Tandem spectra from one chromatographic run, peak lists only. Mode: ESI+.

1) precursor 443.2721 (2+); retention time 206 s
**tall [25-100%]** 434.7595 426.2458 89.0604 133.0861
**medium [5-25%]** 443.2731 69.0343 87.0447 177.1122 99.0446
**short [0-5%]** 111.0443 83.0498 155.0702 122.0652

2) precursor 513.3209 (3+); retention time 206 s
**tall [25-100%]** 501.9693 507.6446 89.0604 133.0860 496.2938
**medium [5-25%]** 177.1123 87.0447 513.3260 502.3024
**short [0-5%]** 73.0295 111.0441

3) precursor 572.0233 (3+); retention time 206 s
**tall [25-100%]** 566.3464 89.0604 560.6709 572.0217 133.0861
**medium [5-25%]** 87.0447 177.1125 554.9951
**short [0-5%]** 73.0291 566.6806 131.0706 95.0497

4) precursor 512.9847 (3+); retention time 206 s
**tall [25-100%]** 501.6348 507.3106 89.0604 133.0861 495.9600
**medium [5-25%]** 87.0448 177.1125 501.9669 512.9874 507.6439 73.0293
**short [0-5%]** 496.2933 195.1233 99.0446 239.1476 113.0602

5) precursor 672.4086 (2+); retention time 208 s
**tall [25-100%]** 672.4088 663.8958 89.0604 133.0861
**medium [5-25%]** 87.0447 177.1124 655.3834
**short [0-5%]** 73.0293 111.0445 95.0499 155.0706 113.0600 131.0706 137.0601 99.0445 195.1224 283.1762 199.0964 81.0343

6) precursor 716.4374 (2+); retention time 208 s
**tall [25-100%]** 716.4354 89.0603 707.9219 133.0861
**medium [5-25%]** 87.0447 177.1122 699.4084
**short [0-5%]** 73.0292 111.0445 95.0497 131.0704 137.0600 113.0601 155.0703 99.0447 239.1495 283.1753

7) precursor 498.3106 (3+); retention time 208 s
**tall [25-100%]** 486.9594 89.0604 492.6343 481.2831 133.0861
**medium [5-25%]** 487.2915 177.1126 87.0447 492.9689 481.6175 498.3181
**short [0-5%]** 73.0294 111.0447 239.1501 155.0708

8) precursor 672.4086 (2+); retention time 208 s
**tall [25-100%]** 672.4092 663.8963 89.0604 133.0862
**medium [5-25%]** 87.0448 655.3795 177.1123
**short [0-5%]** 111.0445 73.0293 95.0497 155.0699 195.1224 137.0599 131.0703

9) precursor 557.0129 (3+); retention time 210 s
**tall [25-100%]** 551.3365 545.6611 89.0604 557.0116 133.0861
**medium [5-25%]** 551.6685 87.0447 177.1122 539.9860 545.9935
**short [0-5%]** 73.0292

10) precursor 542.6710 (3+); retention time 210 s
**tall [25-100%]** 536.9957 531.3202 89.0603 133.0861 542.6711
**medium [5-25%]** 525.6442 87.0447 537.3292 531.6536 177.1123
**short [0-5%]** 73.0293 134.0888 90.0636

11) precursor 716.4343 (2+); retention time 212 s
**tall [25-100%]** 716.4355 89.0604 707.9218 133.0861
**medium [5-25%]** 87.0448 177.1123 699.4061
**short [0-5%]** 73.0292 111.0446 95.0497 131.0705 155.0707 137.0598 113.0602 99.0447 175.0969 81.0342 239.1481 283.1754

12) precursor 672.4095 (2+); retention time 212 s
**tall [25-100%]** 672.4090 663.8958 89.0604 133.0861
**medium [5-25%]** 87.0448 177.1125 655.3807
**short [0-5%]** 111.0443 73.0292 95.0498 239.1495 155.0706 131.0704 195.1233 113.0601 81.0342 99.0447

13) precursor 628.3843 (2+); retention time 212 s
**tall [25-100%]** 628.3828 619.8694 89.0603 133.0861
**medium [5-25%]** 611.3566 87.0447 177.1123 111.0444 73.0292
**short [0-5%]** 95.0498 155.0703 195.1228

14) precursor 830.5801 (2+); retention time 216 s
**tall [25-100%]** 353.2475 424.3057 371.2580 389.2684 813.5511 335.2369
**medium [5-25%]** 271.1694 143.0856 830.5826 157.1012 169.1012 105.0703 407.2788 155.0853 145.1010 93.0705 245.1544 81.0705 317.2267 119.0859 95.0860 183.1170
**short [0-5%]** 91.0548 55.0552 67.0551 131.0856 195.1170 181.1010

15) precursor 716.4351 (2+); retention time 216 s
**tall [25-100%]** 716.4352 89.0604 707.9216 133.0861
**medium [5-25%]** 87.0447 177.1123 73.0292 699.4095
**short [0-5%]** 111.0444 95.0499 131.0706 137.0598 155.0702 113.0600 239.1493 99.0446 283.1747 195.1231

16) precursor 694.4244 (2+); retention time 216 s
**tall [25-100%]** 694.4218 685.9090 89.0604 133.0861
**medium [5-25%]** 87.0447 177.1123 677.3950
**short [0-5%]** 73.0292 111.0445 95.0497 155.0704 131.0703 239.1491 99.0446 81.0342 283.1758 137.0596 113.0601 195.1227

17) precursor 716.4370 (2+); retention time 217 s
**tall [25-100%]** 716.4354 89.0604 707.9217 133.0861
**medium [5-25%]** 87.0447 177.1122 73.0292 699.4105 111.0445
**short [0-5%]** 95.0497 131.0705 155.0706 113.0601 99.0445 137.0601 239.1492 283.1756 81.0342

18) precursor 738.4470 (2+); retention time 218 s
**tall [25-100%]** 738.4484 89.0604 729.9352 133.0861
**medium [5-25%]** 87.0447 177.1123 73.0292
**short [0-5%]** 111.0445 721.4221 95.0497 131.0706 155.0702 137.0598 99.0447 113.0600 283.1752 239.1488 81.0342

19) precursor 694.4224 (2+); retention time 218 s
**tall [25-100%]** 694.4218 89.0604 685.9088 133.0861
**medium [5-25%]** 87.0447 177.1122 677.3950 111.0445
**short [0-5%]** 73.0292 95.0496 155.0704 99.0446 113.0601 131.0704 137.0598 239.1488 283.1750 195.1226 81.0343

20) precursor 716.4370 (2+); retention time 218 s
**tall [25-100%]** 716.4352 89.0604 707.9218 133.0861
**medium [5-25%]** 87.0447 177.1123 111.0445 699.4062
**short [0-5%]** 73.0292 95.0497 155.0704 131.0704 137.0598 99.0447 239.1494 283.1749 83.0500 113.0601 69.0343 81.0342

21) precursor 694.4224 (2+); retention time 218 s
**tall [25-100%]** 694.4221 685.9090 89.0604 133.0861
**medium [5-25%]** 87.0447 177.1124 677.3954
**short [0-5%]** 111.0445 73.0292 95.0498 155.0705 99.0445 131.0706 113.0603 137.0600 239.1488 195.1222 175.0961 283.1752 81.0344

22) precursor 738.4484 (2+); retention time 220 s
**tall [25-100%]** 738.4483 89.0604 729.9354 133.0861
**medium [5-25%]** 87.0448 177.1123
**short [0-5%]** 73.0293 721.4223 111.0444 95.0498 131.0705 113.0603 155.0705 81.0342 137.0598 283.1749 239.1494 99.0447 175.0965

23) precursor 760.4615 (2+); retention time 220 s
**tall [25-100%]** 760.4615 89.0604 751.9483 133.0861
**medium [5-25%]** 87.0447 177.1122
**short [0-5%]** 73.0292 95.0497 111.0445 743.4369 113.0599 131.0706 155.0707 175.0965 99.0446 283.1752 239.1493 137.0598

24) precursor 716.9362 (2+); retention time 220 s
**tall [25-100%]** 716.9373 89.0604 708.4241 133.0861
**medium [5-25%]** 87.0448 177.1122
**short [0-5%]** 699.9131 73.0293 111.0446 90.0637 95.0498 134.0895 155.0703 113.0602 131.0705 99.0446 137.0600 239.1482 83.0498 81.0343 69.0344 175.0967

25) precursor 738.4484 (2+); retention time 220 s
**tall [25-100%]** 738.4486 89.0604 729.9354 133.0861
**medium [5-25%]** 87.0448 177.1123
**short [0-5%]** 73.0293 721.4223 111.0445 95.0498 131.0707 155.0705 113.0602 137.0595 99.0449 81.0341 83.0500 239.1490

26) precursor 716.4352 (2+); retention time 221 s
**tall [25-100%]** 716.4351 89.0604 707.9216 133.0861
**medium [5-25%]** 87.0447 177.1122 699.4066 73.0291
**short [0-5%]** 111.0444 95.0497 137.0598 131.0703 155.0704 113.0601 239.1490 99.0445 283.1758 175.0968 81.0341

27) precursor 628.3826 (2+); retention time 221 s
**tall [25-100%]** 619.8698 628.3828 89.0603 133.0861
**medium [5-25%]** 611.3568 87.0447 177.1123 111.0445
**short [0-5%]** 73.0292 95.0497 239.1497 131.0702 155.0703

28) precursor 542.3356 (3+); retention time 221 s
**tall [25-100%]** 536.6614 530.9859 89.0604 133.0861 542.3369
**medium [5-25%]** 525.3091 87.0446 177.1124 536.9938 531.3168
**short [0-5%]** 73.0292 111.0443 357.2791

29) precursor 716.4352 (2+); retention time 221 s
**tall [25-100%]** 716.4350 89.0603 707.9218 133.0860
**medium [5-25%]** 87.0447 177.1123
**short [0-5%]** 73.0292 111.0443 699.4075 95.0497 131.0701 155.0703 195.1226 99.0445 113.0599 239.1487 81.0341 283.1754 69.0342

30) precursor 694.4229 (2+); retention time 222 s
**tall [25-100%]** 694.4219 89.0604 685.9089 133.0861
**medium [5-25%]** 87.0447 177.1122 677.3950 95.0497 73.0292 111.0444
**short [0-5%]** 155.0702 131.0703 113.0600 239.1486 195.1226 137.0599 99.0447 81.0344 175.0966 283.1753

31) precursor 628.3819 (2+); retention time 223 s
**tall [25-100%]** 628.3829 619.8703 89.0604 133.0861
**medium [5-25%]** 611.3560 87.0448 177.1122 73.0291 111.0446 95.0498
**short [0-5%]** 137.0598 155.0707 195.1229

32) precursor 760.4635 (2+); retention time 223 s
**tall [25-100%]** 760.4612 89.0604 751.9484 133.0861
**medium [5-25%]** 87.0447 177.1124 73.0292
**short [0-5%]** 111.0447 95.0499 113.0602 175.0967 155.0701 131.0708 137.0600 743.4354 99.0445 81.0342 239.1490

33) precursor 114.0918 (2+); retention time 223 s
**tall [25-100%]** 114.0918
**medium [5-25%]** 79.0550 69.0707 96.0814
**short [0-5%]** 97.0656 55.0552 72.0816 68.0503 67.0552

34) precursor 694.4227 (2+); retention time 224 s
**tall [25-100%]** 694.4219 685.9091 89.0604 133.0862
**medium [5-25%]** 87.0447 177.1123 677.3949
**short [0-5%]** 73.0292 111.0445 95.0499 131.0703 155.0703 99.0446 137.0596 81.0343 113.0603 239.1492 195.1235 283.1758

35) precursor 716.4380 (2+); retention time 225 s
**tall [25-100%]** 716.4356 89.0604 707.9222 133.0861
**medium [5-25%]** 87.0447 177.1123
**short [0-5%]** 699.4118 95.0498 73.0292 111.0446 131.0706 155.0702 137.0599 99.0447 239.1493 113.0602 283.1746 81.0342

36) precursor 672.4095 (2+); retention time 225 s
**tall [25-100%]** 672.4089 663.8954 89.0604 133.0860
**medium [5-25%]** 87.0447 177.1123 655.3821 111.0445 73.0292
**short [0-5%]** 95.0497 131.0707 283.1757 99.0447 137.0599 155.0703 239.1488 81.0343 113.0601 195.1221

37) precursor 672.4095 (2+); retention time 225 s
**tall [25-100%]** 672.4092 663.8958 89.0604 133.0861
**medium [5-25%]** 87.0447 177.1124 655.3826
**short [0-5%]** 73.0293 111.0446 95.0498 155.0704 113.0602 99.0447 137.0596 131.0707 81.0342 239.1495 283.1740

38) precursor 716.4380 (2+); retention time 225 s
**tall [25-100%]** 716.4353 89.0603 707.9218 133.0861
**medium [5-25%]** 87.0447 177.1122 699.4077
**short [0-5%]** 111.0444 73.0292 95.0498 155.0703 131.0704 113.0602 137.0599 99.0443 81.0344 283.1751 175.0974 239.1486

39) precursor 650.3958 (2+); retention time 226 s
**tall [25-100%]** 650.3959 641.8827 89.0604 133.0861
**medium [5-25%]** 87.0447 633.3693 177.1121
**short [0-5%]** 111.0444 73.0290 95.0497 155.0702

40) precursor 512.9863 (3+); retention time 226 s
**tall [25-100%]** 501.6347 507.3101 89.0603 133.0861 495.9580
**medium [5-25%]** 512.9857 87.0446 177.1120 501.9714 507.6454
**short [0-5%]** 85.0292 300.3718 73.0293

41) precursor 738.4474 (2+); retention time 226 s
**tall [25-100%]** 738.4483 89.0603 729.9349 133.0861
**medium [5-25%]** 87.0447 177.1121
**short [0-5%]** 73.0292 721.4224 111.0445 95.0497 131.0704 155.0707 113.0603 137.0597 99.0447 239.1492

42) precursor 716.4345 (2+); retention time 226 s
**tall [25-100%]** 716.4350 89.0603 707.9212 133.0860
**medium [5-25%]** 87.0447 177.1121
**short [0-5%]** 699.4080 73.0292 111.0445 95.0496 131.0705 113.0602 239.1494 155.0706 283.1751 137.0601 81.0341 99.0447 175.0961 195.1221

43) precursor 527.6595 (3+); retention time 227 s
**tall [25-100%]** 516.3099 521.9853 89.0603 133.0861
**medium [5-25%]** 510.6355 527.6615 87.0446 177.1124 522.3187
**short [0-5%]** 516.6454 73.0294 283.1752 95.0498 111.0449

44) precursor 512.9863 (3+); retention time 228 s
**tall [25-100%]** 501.6348 507.3102 89.0604 133.0860 495.9595
**medium [5-25%]** 501.9687 87.0448 177.1118 507.6430 85.0291 512.9854
**short [0-5%]** 73.0291 496.2930 111.0445 300.3718

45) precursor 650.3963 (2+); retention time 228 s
**tall [25-100%]** 650.3956 641.8824 89.0603 133.0860
**medium [5-25%]** 87.0447 633.3693 177.1121
**short [0-5%]** 73.0292 95.0496 111.0444 155.0702 131.0701

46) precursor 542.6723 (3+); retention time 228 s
**tall [25-100%]** 536.9959 531.3199 89.0604 133.0860 542.6716
**medium [5-25%]** 525.6461 87.0447 537.3286 177.1119 531.6541 73.0292
**short [0-5%]** 134.0896 239.1483

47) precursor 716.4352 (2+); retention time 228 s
**tall [25-100%]** 716.4349 89.0604 707.9217 133.0861
**medium [5-25%]** 87.0447 177.1123 73.0292 111.0444
**short [0-5%]** 699.4069 95.0497 155.0702 137.0597 113.0603 131.0705 239.1489 69.0342 283.1752 81.0341 195.1229 199.0966 73.0655 99.0449

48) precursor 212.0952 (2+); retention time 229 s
**tall [25-100%]** 212.0951
**medium [5-25%]** 195.1250 89.0603 58.0660 133.0860
**short [0-5%]** 72.0815 123.0112 90.0922 88.0764 70.0658 209.3661 59.0501 177.1125 98.0603 86.0239 107.0712 85.9850 78.6725

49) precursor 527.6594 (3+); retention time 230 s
**tall [25-100%]** 516.3102 521.9861 89.0604 133.0860
**medium [5-25%]** 510.6357 527.6619 87.0447 177.1125 516.6475 522.3218
**short [0-5%]** 111.0443 73.0291 195.1226 131.0705 283.1733

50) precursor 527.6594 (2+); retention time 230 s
**tall [25-100%]** 516.3100 521.9862 89.0603 133.0860 510.6346
**medium [5-25%]** 87.0448 516.6448 527.6602 177.1123 522.3198 73.0291
**short [0-5%]** 95.0497 195.1230

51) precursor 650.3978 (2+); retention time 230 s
**tall [25-100%]** 650.3961 641.8830 89.0604 133.0861
**medium [5-25%]** 87.0448 633.3699 177.1122
**short [0-5%]** 111.0447 73.0293 95.0499 155.0706 239.1493

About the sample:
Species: Homo sapiens
Instrument: Thermo Q Exactive HF hybrid Orbitrap
Preparation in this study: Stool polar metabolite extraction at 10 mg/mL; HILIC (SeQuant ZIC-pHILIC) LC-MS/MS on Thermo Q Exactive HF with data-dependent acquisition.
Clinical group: peanut allergic
Material: feces
Time: infancy
This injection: allergic infant: Allergic infant; chromatography: HILIC; SeQuant ZIC-pHILIC (150 x 2.1 mm,5um)
Project: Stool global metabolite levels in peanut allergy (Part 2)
